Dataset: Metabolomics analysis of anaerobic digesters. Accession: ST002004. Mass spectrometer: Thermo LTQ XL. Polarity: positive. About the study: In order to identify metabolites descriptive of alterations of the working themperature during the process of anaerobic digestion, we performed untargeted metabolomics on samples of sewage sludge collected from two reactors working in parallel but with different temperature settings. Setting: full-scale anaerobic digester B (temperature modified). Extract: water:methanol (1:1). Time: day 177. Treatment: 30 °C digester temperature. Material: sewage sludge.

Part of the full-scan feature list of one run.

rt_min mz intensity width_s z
2.10 56.049 7.7e3 9 -
2.12 256.175 5.2e4 59 -
2.12 424.363 1.1e4 16 -
2.12 391.283 8.6e3 19 -
2.12 105.090 7.8e3 14 -
2.13 342.044 2.8e4 77 -
2.13 124.087 1.0e4 6 -
2.16 305.156 1.1e4 24 -
2.18 59.060 2.4e5 6 -
2.18 88.063 1.1e4 8 -
2.19 458.346 3.7e4 104 -
2.19 261.130 2.7e4 23 -
2.19 219.122 1.8e4 54 -
2.19 114.091 1.2e4 53 -
2.19 276.280 8.0e3 11 -
2.21 83.060 2.7e4 19 -
2.27 136.061 9.4e4 7 -
2.27 283.174 2.0e4 35 -
2.28 137.045 2.3e5 6 -
2.28 79.989 2.1e5 10 -
2.28 254.159 2.7e4 54 -
2.30 259.114 1.1e4 18 -
2.31 60.044 2.2e5 7 1
2.35 59.060 1.9e5 4 -
2.35 267.046 7.8e3 23 -
2.36 286.118 1.0e4 11 -
2.36 268.110 9.3e3 6 -
2.36 168.065 8.2e3 39 -
2.36 153.040 7.7e3 42 -
2.38 59.060 1.9e5 5 -
2.38 181.027 1.3e4 12 -
2.39 287.116 3.2e4 7 -
2.41 136.061 3.1e5 8 -
2.41 60.044 2.2e5 6 -
2.42 79.989 3.2e5 8 -
2.44 287.116 3.4e4 4 -
2.44 81.987 1.4e4 24 -
2.44 214.016 1.2e4 17 -
2.45 60.044 2.4e5 3 -
2.45 88.075 2.2e5 20 -
2.45 252.103 3.1e4 10 -
2.45 111.066 1.2e4 22 -
2.50 64.015 2.6e5 15 -
2.50 60.044 2.5e5 7 -
2.50 287.116 3.6e4 4 1
2.51 227.175 8.1e4 31 -
2.51 268.096 1.5e4 9 -
2.53 137.042 1.0e4 6 -
2.56 59.060 1.6e5 5 -
2.56 252.096 1.8e4 7 -
2.56 252.095 9.6e3 17 -
2.59 96.921 1.3e4 17 -
2.59 128.070 9.7e3 20 -
2.59 228.178 9.5e3 30 -
2.62 60.044 2.7e5 6 -
2.62 88.075 2.4e5 4 -
2.62 252.090 9.5e3 21 -
2.64 79.989 3.7e5 17 -
2.64 252.096 1.7e4 20 -
2.64 254.115 1.5e4 34 -
2.64 252.127 7.9e3 12 -
2.65 252.102 4.8e4 17 -
2.67 164.109 1.1e5 5 -
2.67 101.071 1.5e4 8 -
2.68 88.075 2.4e5 4 -
2.70 268.109 3.0e4 20 -
2.70 136.064 8.9e3 9 -
2.70 233.149 8.7e3 35 -
2.71 253.106 4.7e4 40 -
2.71 268.096 2.1e4 14 -
2.71 83.060 2.1e4 27 -
2.71 252.121 1.7e4 27 -
2.71 251.993 8.9e3 36 -
2.73 252.115 4.7e4 20 -
2.73 287.116 4.2e4 17 -
2.73 268.110 2.5e4 9 -
2.73 137.043 2.4e4 6 -
2.73 137.042 2.1e4 4 -
2.75 88.075 2.7e5 8 -
2.75 60.044 2.7e5 18 1
2.75 164.110 1.1e5 11 -
2.75 198.922 8.2e3 8 -
2.76 79.989 3.9e5 5 -
2.78 64.015 3.2e5 5 -
2.78 145.097 4.8e4 39 -
2.78 252.120 1.6e4 30 -
2.78 130.086 1.1e4 14 -
2.78 308.095 1.0e4 64 -
2.78 252.225 9.7e3 37 -
2.79 112.895 7.9e3 31 -
2.81 252.087 8.5e3 30 -
2.82 114.091 1.0e4 34 -
2.84 59.060 1.9e5 17 -
2.85 268.097 3.0e4 32 -
2.85 388.147 2.0e4 32 1
2.85 137.058 7.8e3 18 -
2.87 148.096 6.6e4 31 -
2.87 128.070 1.2e4 20 -
2.88 88.075 2.9e5 11 -
2.88 268.090 1.2e4 22 -
2.88 252.124 1.1e4 28 -
2.90 59.060 2.0e5 5 -
2.90 118.086 1.3e4 20 -
2.90 252.051 9.4e3 22 -
2.91 252.103 4.0e4 15 -
2.91 269.101 3.7e4 45 -
2.93 404.143 1.6e4 7 -
2.93 252.166 8.5e3 29 -
2.94 111.066 1.6e4 26 -
2.96 79.989 4.4e5 8 -
2.96 81.987 2.2e4 29 -
2.96 83.060 1.9e4 17 -
2.97 268.110 3.4e4 8 -
2.97 252.115 3.3e4 16 -
2.97 268.115 1.4e4 29 -
2.97 537.214 9.8e3 38 -
2.99 252.113 2.4e4 11 -
2.99 268.115 1.1e4 39 -
2.99 105.042 9.3e3 24 -
2.99 112.895 8.1e3 18 -
3.02 64.015 3.6e5 6 -
3.02 268.120 8.5e3 10 -
3.04 287.116 4.8e4 18 -
3.04 175.001 4.8e4 39 -
3.05 268.098 4.4e4 9 -
3.07 300.201 5.4e4 84 -
3.07 101.071 2.6e4 8 -
3.08 137.042 3.7e4 4 -
3.10 88.075 3.2e5 8 1
3.10 268.109 3.4e4 20 -
3.11 287.116 3.8e4 11 1
3.11 159.027 1.2e4 28 -
3.11 388.254 1.1e4 22 -
3.11 199.038 9.7e3 49 -
3.11 391.284 8.6e3 29 -
3.13 64.015 3.1e5 11 -
3.13 273.084 2.5e4 31 -
3.13 165.113 1.1e4 21 -
3.14 88.075 3.0e5 6 -
3.14 268.093 1.7e4 23 -
3.14 553.209 1.4e4 32 -
3.16 224.114 1.8e4 43 -
3.17 157.993 2.0e4 17 -
3.19 321.131 8.5e3 6 -
3.22 64.015 3.1e5 3 -
3.22 148.096 4.7e4 12 -
3.22 105.042 9.2e3 24 -
3.22 520.188 7.8e3 14 -
3.23 96.922 8.6e3 6 -
3.25 195.098 8.1e3 19 -
3.27 64.015 3.6e5 6 -
3.27 60.044 2.8e5 13 -
3.27 69.044 1.7e5 24 -
3.27 138.049 1.5e5 32 1
3.27 74.096 4.9e4 92 -
3.27 287.116 4.5e4 10 -
3.27 83.060 2.5e4 20 -
3.27 217.154 9.8e3 21 -
3.28 142.016 4.3e4 165 -
3.28 424.362 9.5e3 10 -
3.28 371.298 8.7e3 40 -
3.30 154.072 9.5e3 15 -
3.31 711.071 1.1e4 12 -
3.33 397.294 7.9e3 31 -
3.34 268.098 2.1e4 11 -
3.34 268.118 1.2e4 14 -
3.34 296.185 8.7e3 31 -
3.36 60.044 3.0e5 8 -
3.39 59.060 2.0e5 25 1
3.39 138.042 2.5e4 29 -
3.39 105.042 8.3e3 6 -
3.42 88.075 3.2e5 18 -
3.44 123.092 8.2e3 7 -
3.45 60.044 3.0e5 5 -
3.47 79.989 4.3e5 6 1
3.48 272.100 5.1e4 47 1
3.48 203.138 1.5e4 29 -
3.51 60.044 2.7e5 5 -
3.51 59.060 2.0e5 7 -
3.51 136.999 9.0e3 79 -
3.51 231.170 8.6e3 40 -
3.53 88.075 3.4e5 11 -
3.53 138.042 2.6e4 19 -
3.53 162.946 1.2e4 11 -
3.53 252.103 8.1e3 11 -
3.54 291.048 3.4e4 53 -
3.54 252.115 7.8e3 8 -
3.56 88.075 2.7e5 6 -
3.59 254.096 1.3e4 37 -
3.61 64.015 3.5e5 19 -
3.61 60.044 2.8e5 7 -
3.61 99.055 9.9e3 12 -
3.61 311.146 9.5e3 48 -
3.61 356.041 8.5e3 33 -
3.61 113.070 8.2e3 14 -
3.62 59.060 1.9e5 7 -
3.62 69.044 1.8e5 7 -
3.62 137.022 9.9e3 38 -
3.62 137.068 9.4e3 10 -
3.65 101.070 3.3e4 54 -
